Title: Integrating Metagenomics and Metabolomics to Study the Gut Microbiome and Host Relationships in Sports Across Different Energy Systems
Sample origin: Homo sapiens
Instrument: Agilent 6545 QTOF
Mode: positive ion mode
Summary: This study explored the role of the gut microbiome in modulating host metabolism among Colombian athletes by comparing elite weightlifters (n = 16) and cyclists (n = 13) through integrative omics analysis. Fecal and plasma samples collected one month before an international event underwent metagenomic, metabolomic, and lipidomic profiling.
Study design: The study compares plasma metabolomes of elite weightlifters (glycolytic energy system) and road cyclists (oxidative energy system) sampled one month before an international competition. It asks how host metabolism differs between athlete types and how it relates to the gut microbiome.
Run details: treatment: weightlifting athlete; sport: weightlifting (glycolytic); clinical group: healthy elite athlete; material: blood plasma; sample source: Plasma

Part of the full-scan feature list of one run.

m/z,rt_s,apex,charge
726.571,1018,9.6e3,-
480.427,1019,1.7e4,1
419.374,1020,1.2e4,-
765.543,1020,1.1e4,-
615.460,1020,8.8e3,1
593.477,1020,8.4e3,1
685.437,1021,1.2e4,-
682.546,1021,1.1e4,1
375.347,1021,1.1e4,-
673.530,1022,2.4e4,-
522.599,1022,2.1e4,1
520.437,1023,7.3e4,1
680.482,1023,3.7e4,1
270.316,1023,1.3e4,-
177.055,1023,8.7e3,-
549.411,1023,8.5e3,1
663.456,1024,3.1e5,1
566.413,1024,7.8e4,1
764.541,1024,2.3e4,-
565.404,1024,1.4e4,-
638.521,1024,1.3e4,1
564.397,1024,1.0e4,-
577.484,1025,3.5e4,1
595.495,1025,3.4e4,1
674.530,1025,1.1e4,-
611.186,1026,3.3e4,-
594.495,1026,1.4e4,-
279.232,1026,1.1e4,1
584.264,1027,5.3e5,-
585.270,1027,3.9e5,1
299.140,1027,3.1e5,1
581.240,1027,5.2e4,1
283.108,1027,4.7e4,1
286.132,1027,2.6e4,1
583.254,1027,2.3e4,-
607.253,1027,2.0e4,1
1042.687,1027,1.8e4,1
603.223,1027,1.1e4,1
612.183,1028,2.4e4,1
550.469,1028,1.7e4,1
610.185,1029,6.0e4,-
506.441,1029,1.4e4,1
758.222,1029,9.6e3,-
355.070,1029,8.9e3,1
668.621,1030,7.0e4,1
780.555,1031,4.3e5,1
762.593,1031,4.5e4,-
802.537,1031,2.2e4,1
828.553,1031,2.0e4,1
575.467,1031,1.1e4,1
830.566,1031,1.1e4,1
565.404,1031,1.0e4,-
756.556,1032,5.4e4,1
298.348,1032,2.4e4,-
519.403,1033,2.9e4,-
880.478,1033,2.7e4,-
694.635,1033,1.1e4,1
858.497,1034,9.1e3,-
617.477,1035,5.4e4,1
638.610,1035,1.8e4,1
563.468,1037,8.5e3,1
881.481,1039,1.7e4,1
776.234,1040,1.5e4,1
908.509,1040,1.0e4,1
391.285,1041,2.3e4,1
304.301,1041,2.0e4,-
167.034,1041,1.4e4,-
279.160,1041,8.5e3,-
149.024,1042,2.9e5,1
568.429,1042,2.7e4,1
121.028,1042,2.6e4,-
413.267,1042,2.3e4,1
121.051,1042,2.2e4,-
982.259,1042,1.9e4,1
332.332,1042,1.3e4,1
689.561,1043,3.5e4,1
619.491,1043,2.0e4,1
516.426,1043,8.6e3,1
473.319,1044,2.0e4,1
779.543,1044,9.5e3,-
101.060,1044,9.3e3,-
371.317,1044,8.7e3,-
744.556,1045,1.2e4,-
547.521,1046,1.8e4,1
312.326,1046,1.2e4,-
628.376,1046,9.0e3,1
758.653,1047,9.9e4,-
766.576,1047,4.2e4,1
985.257,1047,1.0e4,-
778.540,1048,1.8e4,-
782.636,1049,6.5e4,-
763.595,1049,1.1e4,-
776.234,1051,1.0e4,-
268.264,1051,9.7e3,-
109.101,1051,8.4e3,-
338.345,1052,1.4e6,1
675.679,1052,1.8e5,1
321.316,1052,6.6e4,1
303.305,1052,1.5e4,-
226.217,1052,1.3e4,-
114.091,1052,1.2e4,-
198.186,1052,1.2e4,-
170.155,1052,1.2e4,-
128.107,1052,1.2e4,-
212.201,1052,1.1e4,-
184.170,1052,1.1e4,-
142.123,1052,1.1e4,-
254.249,1052,1.1e4,-
282.280,1052,1.0e4,-
240.233,1052,1.0e4,-
69.070,1052,9.4e3,-
156.139,1052,9.4e3,-
296.296,1052,9.4e3,-
97.102,1052,8.4e3,-
904.479,1056,1.4e4,-
746.571,1057,1.1e4,-
786.603,1058,5.4e5,1
459.303,1058,5.3e4,1
797.621,1058,1.3e4,-
476.330,1058,1.1e4,1
403.240,1058,9.1e3,-
787.665,1059,3.3e4,-
905.482,1060,8.6e3,-
758.651,1061,1.0e5,-
746.604,1062,1.1e4,-
503.108,1063,2.0e4,1
281.052,1063,1.6e4,1
702.214,1063,1.5e4,1
536.166,1064,1.1e5,1
782.687,1064,1.5e4,-
784.646,1065,5.6e4,-
519.139,1065,2.0e4,1
791.579,1065,9.3e3,-
768.592,1066,8.7e4,1
804.554,1067,1.5e5,1
782.574,1068,1.3e6,1
786.661,1068,6.2e4,-
790.576,1068,1.8e4,-
818.606,1068,1.3e4,1
783.640,1069,7.6e4,-
820.527,1069,2.6e4,1
746.594,1069,1.2e4,-
824.558,1069,1.1e4,-
619.492,1070,1.6e4,1
771.604,1071,8.6e3,-
744.591,1072,3.9e4,1
281.248,1072,1.1e4,-
706.540,1072,9.7e3,1
98.961,1074,6.0e4,-
884.497,1074,1.2e4,-
369.352,1075,1.4e4,1
860.498,1076,1.0e4,1
116.972,1077,1.0e4,-
85.942,1079,1.3e4,-
57.935,1079,1.2e4,-
75.946,1080,2.8e4,-
100.957,1080,2.2e4,-
77.941,1080,1.2e4,-
478.330,1082,1.1e4,1
89.940,1137,1.4e4,-
128.951,1140,9.1e3,1
363.789,1140,8.5e3,-
453.784,1141,1.6e4,-
71.929,1143,3.3e4,-
55.935,1165,1.7e4,-
73.945,1166,3.8e4,-
81.938,1166,3.7e4,1
73.938,1166,8.4e3,-
172.862,1167,8.4e3,-
105.935,1168,2.8e4,-
190.872,1168,1.3e4,-
87.924,1168,8.8e3,-
99.948,1169,1.1e5,1
72.937,1170,2.5e5,-
70.942,1170,1.9e4,-
246.862,1171,1.2e4,1
90.948,1172,6.7e4,1
88.932,1172,4.0e4,-
113.964,1174,1.9e4,1
106.943,1177,1.3e4,-
